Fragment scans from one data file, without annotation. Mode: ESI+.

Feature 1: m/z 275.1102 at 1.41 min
55.9343	3
56.9648	2
90.9476	2
146.9965	2
174.9917	3
180.8882	9
193.0023	3
198.0082	2
208.8834	4
226.8938	4
231.8995	2
251.8862	1
252.8733	3
275.1104	100

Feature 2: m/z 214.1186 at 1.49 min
59.2583	64
113.0705	61
156.3332	60
159.2366	54
164.9314	55
196.2766	61
214.1183	100

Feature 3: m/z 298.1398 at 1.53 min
50.3967	79
54.1211	91
65.6725	78
81.9767	85
126.4702	77
131.4612	83
272.5283	79
298.1384	100

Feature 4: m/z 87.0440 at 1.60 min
43.0179	43
68.0406	15
87.0440	100

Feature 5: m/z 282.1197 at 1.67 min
85.6123	11
119.7358	12
130.1968	12
136.0619	100
141.2707	12
142.3235	11
151.6362	11

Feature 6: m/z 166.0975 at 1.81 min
80.4782	54
146.8075	49
166.0975	100

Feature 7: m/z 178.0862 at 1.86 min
49.5346	13
53.4287	13
77.6016	16
127.2544	14
178.0862	100

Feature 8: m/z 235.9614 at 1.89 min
52.4370	80
63.6543	91
64.1899	90
65.0702	82
65.5354	100
91.4896	88
123.2826	78
143.6052	91

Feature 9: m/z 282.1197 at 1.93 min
57.7077	27
88.7490	26
150.0774	100
217.0805	24

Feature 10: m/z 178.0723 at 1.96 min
77.0727	10
136.0618	100
178.0701	14

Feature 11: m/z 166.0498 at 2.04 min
40.5306	26
40.7639	25
45.7467	24
66.1471	26
87.2783	27
126.9914	24
132.6031	29
138.0554	56
166.0500	100

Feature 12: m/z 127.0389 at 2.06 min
44.6850	13
45.5889	12
51.5432	11
53.6979	12
72.6294	14
78.3220	13
112.0151	29
120.2723	12
127.0390	100

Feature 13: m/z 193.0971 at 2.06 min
69.2227	40
86.0599	92
104.2796	37
108.0443	100
193.0968	67

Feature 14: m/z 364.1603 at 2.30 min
121.0658	100
128.6270	88
256.2014	93
321.7790	88

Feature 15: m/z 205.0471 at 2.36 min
106.1420	93
114.9716	86
138.1718	90
139.8883	82
184.8046	100

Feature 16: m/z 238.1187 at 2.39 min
69.0936	51
185.8414	49
220.1082	55
238.1175	100

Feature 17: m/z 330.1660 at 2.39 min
70.0653	61
82.0247	37
249.8078	34
320.9222	34
330.1640	100

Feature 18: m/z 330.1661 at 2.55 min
50.9038	58
88.8954	59
295.2289	56
306.1407	79
330.1647	100

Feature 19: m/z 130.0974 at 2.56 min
71.9296	74
84.0447	58
89.9400	49
97.0076	100
107.9505	63
121.1318	43
130.0977	63

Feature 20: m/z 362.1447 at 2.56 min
56.1894	40
71.7486	40
102.9496	42
123.0437	100
131.6373	46

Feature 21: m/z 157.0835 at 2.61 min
53.9391	100
97.0079	30
112.9766	34
115.9637	31
125.0038	31
126.9556	41
133.9509	34
142.0771	59
157.0838	47

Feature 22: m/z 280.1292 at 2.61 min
58.0598	18
67.0539	17
99.9901	18
136.1284	17
154.0984	23
164.0816	26
206.0927	45
280.1285	100

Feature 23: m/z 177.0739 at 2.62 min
43.0697	18
55.9346	63
90.9477	20
114.9717	52
177.0745	100

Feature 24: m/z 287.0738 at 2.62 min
55.7992	94
64.2265	100
81.3679	90

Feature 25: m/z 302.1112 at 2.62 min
54.9242	45
155.9115	48
286.8059	55
302.1134	100

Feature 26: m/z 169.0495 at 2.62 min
55.0162	30
85.9594	32
108.0448	56
109.0479	100

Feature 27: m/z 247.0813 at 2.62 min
80.8819	100
109.0285	97
123.9608	88
162.8611	86

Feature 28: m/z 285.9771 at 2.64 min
54.9105	88
59.0221	94
95.1033	92
134.8304	86
136.0712	89
152.9559	88
174.9039	89
200.1268	82
201.8676	89
206.8692	94
220.0441	82
255.8551	100
266.9952	85
278.9099	85

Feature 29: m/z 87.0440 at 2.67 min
43.0177	35
58.9903	22
87.0441	100

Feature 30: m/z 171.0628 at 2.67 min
46.0650	100
72.0442	86
89.9398	72
97.1362	78
99.9262	73

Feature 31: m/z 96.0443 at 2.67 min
68.0496	15
72.8702	10
74.7933	10
96.0444	100

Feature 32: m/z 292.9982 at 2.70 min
59.5529	23
65.5822	28
124.6883	26
126.6653	26
147.7851	28
194.9741	100
201.3550	26
217.9899	48
258.5078	30

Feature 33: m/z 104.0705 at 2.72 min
56.9139	42
73.0754	48
104.0711	100

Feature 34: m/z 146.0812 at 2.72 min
43.2797	79
55.5487	79
56.2642	76
123.9645	100

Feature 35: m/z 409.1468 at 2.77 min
55.6871	37
71.3772	40
82.9582	42
146.6079	38
166.0723	100
380.1820	38

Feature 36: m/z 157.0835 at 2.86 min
53.9390	100
70.9417	44
74.9377	60
78.9974	44
88.9538	36
106.9927	37
112.9762	68
126.9554	34
133.9497	52
142.0773	60
143.8707	34
157.0836	60

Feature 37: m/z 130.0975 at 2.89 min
70.0654	60
71.9295	100
89.9399	41
97.0079	95
125.9610	48
130.0971	65

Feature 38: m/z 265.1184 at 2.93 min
68.4214	64
134.9595	72
163.0797	60
174.0548	100
189.5995	63
204.7497	72

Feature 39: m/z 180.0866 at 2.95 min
67.3670	86
93.2163	100

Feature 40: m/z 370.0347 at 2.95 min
67.7195	32
76.0736	27
85.3436	32
140.5984	35
194.9739	100
218.8234	31

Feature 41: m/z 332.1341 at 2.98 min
67.7310	100
100.7142	94
141.9060	88

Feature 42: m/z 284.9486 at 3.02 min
52.9184	54
59.0109	56
112.9889	47
137.0235	100

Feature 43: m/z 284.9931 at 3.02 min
55.0178	60
73.3392	71
137.0228	100

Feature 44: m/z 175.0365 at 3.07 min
46.5301	68
74.8212	75
114.0976	72
128.1992	75
134.5295	90
151.9404	100

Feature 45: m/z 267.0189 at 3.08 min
52.4990	92
63.2711	90
83.8343	83
95.0848	86
239.3811	100

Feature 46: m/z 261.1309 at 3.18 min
261.1321	100

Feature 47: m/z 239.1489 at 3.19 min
75.0235	18
89.0598	100
89.7081	15
131.3347	15

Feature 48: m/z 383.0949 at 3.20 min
51.3336	100
52.7131	91
53.5593	95
62.0578	99
99.2903	95
135.8952	94
157.3806	84
161.5860	90
232.2473	86

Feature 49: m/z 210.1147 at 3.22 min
62.4320	15
116.5224	16
210.1142	100

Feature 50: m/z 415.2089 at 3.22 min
71.5660	83
118.5428	89
123.5167	100
173.1667	79

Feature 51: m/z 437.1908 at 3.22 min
81.9275	13
94.9700	10
95.0081	12
136.0650	13
230.0901	100
391.7239	13

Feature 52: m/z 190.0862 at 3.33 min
53.8856	18
67.8093	21
81.5638	20
155.8982	20
175.0630	36
177.4721	21
190.0864	100

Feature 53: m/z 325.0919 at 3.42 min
51.2540	52
82.9257	48
91.2507	52
146.8388	56
147.2155	46
163.0383	100

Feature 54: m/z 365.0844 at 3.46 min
185.0424	100
215.2686	45
252.9079	50
365.0818	68

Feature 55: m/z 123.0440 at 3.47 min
61.9661	13
105.0450	16
123.0444	100

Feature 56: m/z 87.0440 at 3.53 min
43.0178	46
45.8406	21
51.7875	20
87.0441	100

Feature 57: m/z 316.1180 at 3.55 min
53.9014	67
90.4560	68
134.2447	71
152.6006	67
239.1160	78
316.1199	100

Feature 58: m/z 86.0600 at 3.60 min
48.0882	6
52.1512	7
86.0600	100

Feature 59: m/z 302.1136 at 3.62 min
70.0651	58
138.0550	42
289.9170	25
302.1151	100

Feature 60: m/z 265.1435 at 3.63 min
57.6373	75
105.0698	100
113.1381	87
134.5836	74
177.6548	72
199.6630	86
228.4791	72

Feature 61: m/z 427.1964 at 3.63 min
51.8937	91
52.6098	82
77.0985	100
116.5869	87
121.7427	94
183.1156	86

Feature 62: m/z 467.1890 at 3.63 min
103.4332	24
110.6739	23
112.1673	20
131.6977	24
221.2648	24
235.6266	22
395.6525	20
467.1924	100

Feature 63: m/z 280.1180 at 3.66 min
74.6378	33
98.2974	28
120.8271	27
124.2115	33
192.0660	100
203.0375	34

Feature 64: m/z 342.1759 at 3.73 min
52.4134	85
87.3042	95
101.7228	79
115.5050	94
165.8550	95
225.9706	100
284.2173	86

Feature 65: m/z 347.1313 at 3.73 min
61.8598	37
70.1639	37
74.6273	37
95.1625	38
195.3178	41
347.1301	100

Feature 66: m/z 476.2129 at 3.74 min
107.8599	66
140.9025	100
219.0980	86
368.9261	78
385.2202	89
450.9096	82

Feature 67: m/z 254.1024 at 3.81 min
124.0770	54
152.0704	100
193.7737	67
248.9948	52

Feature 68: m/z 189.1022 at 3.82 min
49.0657	30
110.1899	30
146.0599	50
189.1027	100

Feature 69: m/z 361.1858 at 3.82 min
61.9498	78
71.1556	81
95.4520	83
97.0655	100

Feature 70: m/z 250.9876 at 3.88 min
177.0548	100
202.4240	84
216.1322	95
239.5495	85

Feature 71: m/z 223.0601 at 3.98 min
55.3343	34
66.2189	28
76.3852	30
208.0376	70
223.0605	100

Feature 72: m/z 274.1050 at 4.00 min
52.6383	88
55.0453	89
68.1694	94
85.9818	100
197.4147	85

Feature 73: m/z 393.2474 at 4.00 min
108.0957	63
141.0873	74
142.9370	74
208.8484	62
244.0840	70
302.9462	67
393.2454	100

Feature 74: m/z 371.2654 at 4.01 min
53.9908	43
60.0025	61
140.9036	54
156.1653	44
182.1549	78
210.1488	100
252.8553	44
294.3050	45
314.0450	51

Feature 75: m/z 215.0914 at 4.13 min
52.9862	81
55.0181	98
85.8733	88
97.0790	86
155.0700	100

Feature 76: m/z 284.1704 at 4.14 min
73.0285	100
76.9938	63
89.0602	86
263.0389	59

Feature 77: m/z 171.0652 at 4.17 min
72.0444	14
110.0361	13
130.9664	10
148.9769	15
156.0414	11
171.0657	100

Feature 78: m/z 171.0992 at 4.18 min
46.0651	100
72.0442	56
148.9782	59

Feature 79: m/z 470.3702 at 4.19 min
55.0543	24
100.1125	95
238.8534	25
427.1609	26
470.3701	100

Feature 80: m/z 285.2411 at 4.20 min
62.3139	33
67.4084	35
82.5045	42
100.1123	100
118.6883	34
144.4640	42
192.3011	30
204.6725	32
285.2432	42

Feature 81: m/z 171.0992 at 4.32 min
46.0650	53
58.9199	53
59.0649	52
72.0444	100
89.9396	81
148.9777	69

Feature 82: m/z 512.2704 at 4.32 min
54.8641	85
128.5309	75
209.4058	100
505.3443	91

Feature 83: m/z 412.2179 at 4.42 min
71.0492	100
75.8961	37
85.0283	57
273.2000	40

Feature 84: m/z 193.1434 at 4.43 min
61.8927	18
77.0497	19
117.0329	37
145.0291	37
149.0610	24
177.0371	19
177.0545	100

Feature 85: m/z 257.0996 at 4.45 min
53.1710	51
53.2673	62
257.1003	100

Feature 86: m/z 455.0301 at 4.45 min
80.8758	27
89.0387	24
163.0392	100
377.9822	29

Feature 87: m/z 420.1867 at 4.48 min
58.0642	89
82.0165	99
82.0228	88
110.9108	100
285.9808	91
354.9060	93

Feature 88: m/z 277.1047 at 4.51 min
51.4327	85
57.6297	100
65.8656	99
69.2172	92
74.1697	92
77.3617	89
84.9984	82
94.4842	81
131.6479	88
138.8828	86

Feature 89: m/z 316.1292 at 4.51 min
60.9149	26
78.8917	32
142.1680	28
316.1294	100

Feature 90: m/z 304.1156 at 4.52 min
180.8889	47
208.8830	32
226.8942	50
304.1162	100

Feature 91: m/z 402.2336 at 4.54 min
51.0794	100
107.9149	91
110.9425	75
151.8350	90
292.7667	78
